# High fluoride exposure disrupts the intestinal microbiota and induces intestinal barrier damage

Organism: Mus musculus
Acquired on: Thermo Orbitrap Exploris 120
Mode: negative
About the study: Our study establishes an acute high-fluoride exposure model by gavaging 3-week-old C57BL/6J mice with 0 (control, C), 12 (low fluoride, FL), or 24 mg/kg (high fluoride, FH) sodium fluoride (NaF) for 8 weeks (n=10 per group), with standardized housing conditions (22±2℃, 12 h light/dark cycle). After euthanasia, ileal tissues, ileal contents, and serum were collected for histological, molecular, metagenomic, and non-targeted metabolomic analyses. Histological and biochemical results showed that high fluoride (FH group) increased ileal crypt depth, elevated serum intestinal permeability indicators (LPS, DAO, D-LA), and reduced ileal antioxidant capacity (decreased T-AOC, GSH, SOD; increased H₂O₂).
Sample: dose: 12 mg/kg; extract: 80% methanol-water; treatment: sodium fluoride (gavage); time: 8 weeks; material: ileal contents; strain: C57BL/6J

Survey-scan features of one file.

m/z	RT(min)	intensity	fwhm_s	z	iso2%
493.3001	5.84	5.7e5	3	1	-
373.0443	5.84	5.5e5	2	1	-
589.2242	5.84	5.1e5	2	1	-
464.2786	5.84	4.7e5	2	1	-
566.2181	5.84	3.9e5	3	-	-
393.1941	5.85	3.7e5	3	-	-
457.2105	5.85	1.4e6	2	1	11
437.3109	5.85	8.5e5	3	-	-
536.0699	5.85	3.8e5	2	1	60
453.3004	5.86	3.0e6	2	1	-
447.1825	5.86	4.4e5	2	1	55
526.3507	5.86	3.3e6	4	1	6
566.3454	5.86	2.2e6	8	1	-
499.3062	5.86	1.5e6	3	1	-
553.2260	5.86	4.2e5	2	1	-
598.2804	5.86	4.1e5	4	-	-
321.2429	5.87	4.3e5	4	1	-
328.2486	5.88	3.1e6	2	1	-
466.3076	5.88	7.7e5	2	-	-
428.1738	5.88	5.4e5	2	1	-
358.2378	5.88	5.1e5	3	1	-
256.8457	5.88	4.4e5	27	-	-
98.9389	5.88	1.7e6	2	-	-
337.2377	5.88	1.7e6	2	1	-
417.2271	5.88	6.3e5	2	1	-
316.7782	5.89	5.0e5	21	-	-
284.2225	5.89	3.1e6	2	1	-
91.0035	5.90	2.0e6	5	-	-
290.8531	5.90	4.3e5	12	-	-
744.5619	5.90	3.7e5	14	-	-
343.2270	5.90	5.5e5	2	1	-
313.2741	5.90	5.4e5	6	1	-
480.3072	5.91	4.1e5	3	1	-
566.2181	5.91	9.6e5	3	1	10
414.2640	5.91	8.3e5	2	1	-
146.9383	5.91	4.2e5	29	-	-
462.2981	5.92	1.2e6	3	1	-
314.1391	5.93	1.1e6	3	1	-
116.9217	5.93	5.9e5	1	-	-
98.9390	5.93	1.9e6	3	-	-
479.3370	5.93	8.7e5	2	1	-
592.3611	5.93	5.3e5	3	1	-
433.3313	5.94	5.4e5	3	1	-
367.3208	5.94	5.1e5	10	-	-
626.2755	5.94	8.9e5	4	1	-
709.4002	5.94	5.5e5	3	1	-
416.2798	5.95	3.9e5	3	1	-
654.2701	5.95	5.5e5	3	1	-
475.3265	5.96	2.6e6	2	1	5
91.0035	5.96	2.0e6	39	-	-
390.2640	5.96	1.9e6	2	1	-
466.1893	5.96	8.1e5	2	1	8
544.3167	5.96	5.4e5	4	1	37
490.1891	5.96	4.4e5	2	1	-
519.3156	5.96	3.9e5	3	1	-
450.2675	5.97	2.2e6	3	1	-
243.1960	5.97	4.9e5	3	-	-
269.2116	5.98	3.9e5	5	-	-
193.8152	5.99	8.9e5	21	-	-
404.2795	5.99	3.9e5	3	1	-
438.3327	6.00	5.7e5	3	1	-
128.0099	6.00	2.8e6	34	-	-
496.2667	6.00	6.2e5	10	-	-
100.9290	6.00	4.5e5	5	-	-
201.8016	6.00	1.9e6	21	-	-
205.8392	6.00	5.6e5	6	-	-
441.3004	6.00	4.0e5	2	-	-
98.9389	6.01	3.0e6	9	-	-
518.1417	6.01	2.4e6	5	1	-
490.2953	6.01	1.9e6	2	1	9
468.2544	6.01	4.9e5	2	1	36
532.2031	6.02	3.0e6	2	1	12
135.8945	6.02	2.9e6	15	-	-
428.2796	6.02	1.1e6	2	1	-
747.5640	6.02	7.9e5	21	-	-
395.1521	6.02	6.8e5	3	1	-
194.9054	6.02	4.5e5	8	-	-
520.1386	6.02	2.1e6	5	1	33
507.3162	6.02	9.0e5	3	1	-
217.8534	6.02	8.7e5	27	-	-
557.1505	6.02	7.9e5	4	1	17
466.3088	6.03	1.0e6	5	-	-
462.2274	6.03	5.4e5	2	-	-
100.9289	6.03	4.0e5	3	-	-
207.8363	6.03	5.8e5	6	-	-
397.2041	6.03	5.4e5	5	1	-
436.0657	6.03	4.5e5	2	1	70
537.3268	6.04	1.1e6	3	1	-
472.0423	6.04	4.5e5	2	1	106
236.8165	6.04	4.3e5	8	-	-
748.5671	6.04	4.0e5	17	-	-
257.2117	6.04	3.2e6	2	1	-
234.8194	6.05	1.2e6	13	-	-
100.9298	6.05	4.4e5	3	-	-
466.2933	6.06	3.3e6	2	1	8
566.2201	6.06	4.5e5	2	1	-
431.3158	6.06	5.5e5	3	1	-
457.3312	6.06	4.7e5	2	1	-
378.2407	6.06	4.6e5	3	1	44
347.1704	6.07	2.3e6	2	1	6
404.2796	6.07	2.2e6	2	1	-
442.1893	6.07	1.1e6	3	1	7
323.1708	6.07	7.8e5	2	1	-
337.1420	6.07	5.0e5	2	1	39
504.2048	6.07	4.6e5	2	1	-
484.1791	6.07	4.0e5	2	1	-
478.2724	6.07	3.8e5	2	1	-
384.2534	6.07	2.0e6	2	1	-
250.1444	6.07	9.3e5	2	1	-
542.2205	6.07	8.5e5	2	1	12
401.0903	6.07	5.9e5	3	1	-
409.3062	6.07	3.9e5	3	1	-
380.2796	6.08	2.1e6	2	1	-
485.2818	6.08	1.7e6	33	-	-
548.2960	6.08	9.0e5	3	1	-
369.1729	6.08	8.1e5	5	1	-
961.6231	6.08	5.5e5	2	1	23
395.1521	6.08	4.6e5	2	1	-
580.2336	6.08	3.2e6	3	1	11
626.2392	6.08	7.3e5	3	1	38
450.2980	6.08	6.5e5	3	1	-
507.3161	6.09	6.6e5	3	1	-
403.2845	6.09	4.5e5	2	-	-
545.3323	6.10	9.0e5	2	1	-
249.1491	6.10	7.0e5	3	1	-
486.2853	6.10	6.1e5	23	-	-
201.8586	6.10	3.8e5	21	-	-
319.2271	6.11	6.0e5	2	-	-
395.2907	6.11	5.5e5	2	1	-
98.9389	6.12	2.6e6	2	-	-
335.2352	6.12	4.3e5	2	1	23
399.1833	6.12	1.1e6	2	1	-
460.1787	6.12	6.6e5	3	1	-
396.2301	6.12	3.8e5	2	1	33
485.3263	6.13	1.0e6	3	1	-
100.9291	6.13	4.0e5	5	-	-
640.2911	6.14	1.5e6	4	1	12
668.2860	6.14	9.0e5	4	1	16
558.3326	6.14	7.6e5	4	1	37
453.3007	6.14	5.1e5	2	1	-
436.1788	6.15	9.2e5	2	1	-
499.3066	6.15	5.7e5	3	1	-
100.9384	6.15	4.5e5	2	-	-
636.3481	6.15	3.9e5	4	1	-
372.2302	6.15	5.0e5	2	1	40
432.2571	6.15	3.7e5	2	1	-
117.9284	6.15	2.8e6	8	-	-
153.8682	6.15	2.3e6	12	-	-
200.8584	6.15	1.6e6	27	-	-
371.2218	6.15	3.9e5	2	-	-
100.9299	6.15	3.8e5	3	-	-
312.8354	6.16	7.5e5	19	1	-
455.3156	6.16	4.0e5	2	1	-
98.9389	6.17	2.9e6	6	-	-
155.8653	6.18	1.5e6	12	-	-
398.2690	6.18	4.7e5	2	1	-
479.3371	6.18	6.6e5	3	-	-
620.2264	6.19	4.5e5	5	1	-
439.2510	6.19	1.9e6	17	-	-
578.2394	6.19	5.8e5	5	1	-
548.2959	6.20	2.4e6	5	1	-
626.2388	6.20	1.5e6	4	1	39
983.6067	6.21	5.3e5	4	1	25
451.3266	6.21	1.2e6	3	1	-
582.2371	6.21	1.1e6	4	-	-
441.2981	6.21	4.7e5	2	1	27
397.1675	6.22	8.5e5	2	1	-
440.2537	6.22	6.6e5	17	-	-
680.1586	6.22	4.3e5	5	1	-
257.2116	6.22	5.6e5	3	1	-
295.2270	6.23	4.7e5	3	1	-
371.1518	6.24	5.6e5	2	-	-
374.2689	6.24	8.0e5	2	1	-
762.5719	6.24	4.6e5	13	-	-
98.9389	6.25	2.7e6	3	-	-
443.2455	6.26	4.0e5	10	1	-
521.3321	6.26	1.2e6	3	1	9
508.3380	6.26	4.6e5	5	-	-
350.2690	6.27	1.9e6	2	1	-
651.3724	6.28	1.1e6	8	-	-
668.2859	6.28	3.3e6	8	1	13
636.3481	6.28	1.3e6	9	1	-
100.9385	6.28	3.7e5	1	-	-
558.3322	6.29	2.8e6	8	1	33
368.2796	6.29	7.8e5	2	1	-
371.1521	6.29	2.8e6	3	1	4
794.5897	6.29	1.6e6	2	1	13
339.2142	6.29	4.6e5	3	1	-
652.3764	6.29	4.1e5	8	1	-
100.9290	6.29	3.9e5	11	-	-
354.1493	6.30	9.8e5	2	1	-
543.4621	6.30	3.9e5	2	1	-
362.2689	6.30	5.6e5	2	1	-
98.9389	6.31	2.6e6	3	-	-
448.2846	6.31	8.5e5	2	1	-
328.1546	6.31	4.2e5	2	-	-
321.2194	6.33	5.0e5	2	1	-
100.9291	6.33	4.2e5	3	-	-
467.3141	6.33	1.1e6	3	1	34
458.2723	6.34	1.2e6	2	1	-
